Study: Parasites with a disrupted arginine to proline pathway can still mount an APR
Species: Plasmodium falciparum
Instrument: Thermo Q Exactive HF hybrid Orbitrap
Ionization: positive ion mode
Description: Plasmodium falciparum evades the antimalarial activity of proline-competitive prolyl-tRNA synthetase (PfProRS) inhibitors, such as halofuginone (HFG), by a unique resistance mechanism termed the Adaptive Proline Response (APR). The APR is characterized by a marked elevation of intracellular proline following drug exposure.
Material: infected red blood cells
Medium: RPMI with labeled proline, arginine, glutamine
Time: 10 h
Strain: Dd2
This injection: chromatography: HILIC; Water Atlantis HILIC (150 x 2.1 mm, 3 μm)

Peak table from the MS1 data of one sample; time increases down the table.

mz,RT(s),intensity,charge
118.065,78,4.8e5,-
141.000,79,4.4e5,-
197.173,80,4.6e5,1
141.000,81,4.3e5,-
118.065,82,4.5e5,-
186.221,82,1.0e6,-
144.982,82,6.5e5,1
125.090,83,1.1e6,-
171.185,83,5.6e5,-
163.133,83,5.0e5,-
118.065,83,5.1e5,-
158.027,84,1.1e6,-
216.085,84,6.8e5,-
141.000,84,3.9e5,-
265.003,84,2.5e6,1
163.133,84,4.7e5,-
197.173,84,4.6e5,1
100.075,84,3.4e6,-
196.169,85,3.6e6,-
186.221,85,1.0e6,-
163.133,85,4.6e5,-
194.154,85,4.3e5,-
158.027,85,1.0e6,-
141.000,85,3.8e5,-
196.169,86,3.4e6,1
250.987,86,1.3e6,-
201.232,86,1.2e6,-
163.133,86,5.0e5,-
100.075,86,3.4e6,-
118.065,86,4.9e5,-
141.000,86,3.9e5,-
74.096,86,3.4e6,-
100.075,86,3.2e6,-
195.087,86,1.2e6,-
195.087,87,1.3e6,-
201.232,87,1.0e6,-
153.077,87,4.7e5,-
186.221,87,1.0e6,-
163.133,87,5.2e5,-
197.173,87,4.8e5,-
158.027,88,1.0e6,-
171.185,88,4.2e5,-
74.096,89,3.0e6,-
163.133,89,5.0e5,-
197.173,89,4.1e5,1
128.143,89,3.9e5,-
100.075,90,3.3e6,-
74.096,90,2.9e6,-
250.987,90,1.4e6,-
153.077,90,4.7e5,-
144.982,90,4.7e5,-
158.027,90,1.2e6,-
118.065,90,5.1e5,-
125.090,91,1.6e6,-
158.027,92,1.0e6,-
100.075,92,3.4e6,-
74.096,92,2.3e6,-
186.221,92,1.1e6,-
153.077,93,4.4e5,1
197.173,93,4.9e5,-
118.065,94,4.7e5,-
118.065,95,5.0e5,-
158.027,96,1.1e6,-
74.096,96,1.5e6,-
197.173,96,4.3e5,-
163.133,96,4.3e5,-
158.027,98,9.7e5,-
758.219,99,3.7e5,1
684.201,99,8.0e5,1
196.169,100,2.8e6,-
610.182,101,1.4e6,1
158.027,101,1.0e6,-
612.555,101,1.4e6,1
640.587,101,7.7e5,1
337.273,101,6.5e5,1
341.304,101,5.2e5,1
118.065,101,4.9e5,-
339.288,101,2.8e6,1
660.555,101,2.2e6,1
536.165,101,1.6e6,1
658.539,101,1.4e6,1
610.539,101,1.1e6,1
686.570,101,1.1e6,1
662.571,101,9.4e5,1
663.452,101,8.3e5,1
684.554,101,6.1e5,1
688.586,101,4.4e5,1
634.539,101,2.8e6,1
313.273,101,9.4e5,1
632.523,101,9.2e5,1
608.524,101,4.7e5,1
656.523,101,4.1e5,1
641.511,101,3.7e5,1
617.511,101,3.5e5,1
196.169,102,3.0e6,-
643.527,102,3.8e5,1
149.023,103,1.5e6,-
682.361,103,1.1e6,1
447.346,103,9.9e5,1
463.331,103,1.7e6,1
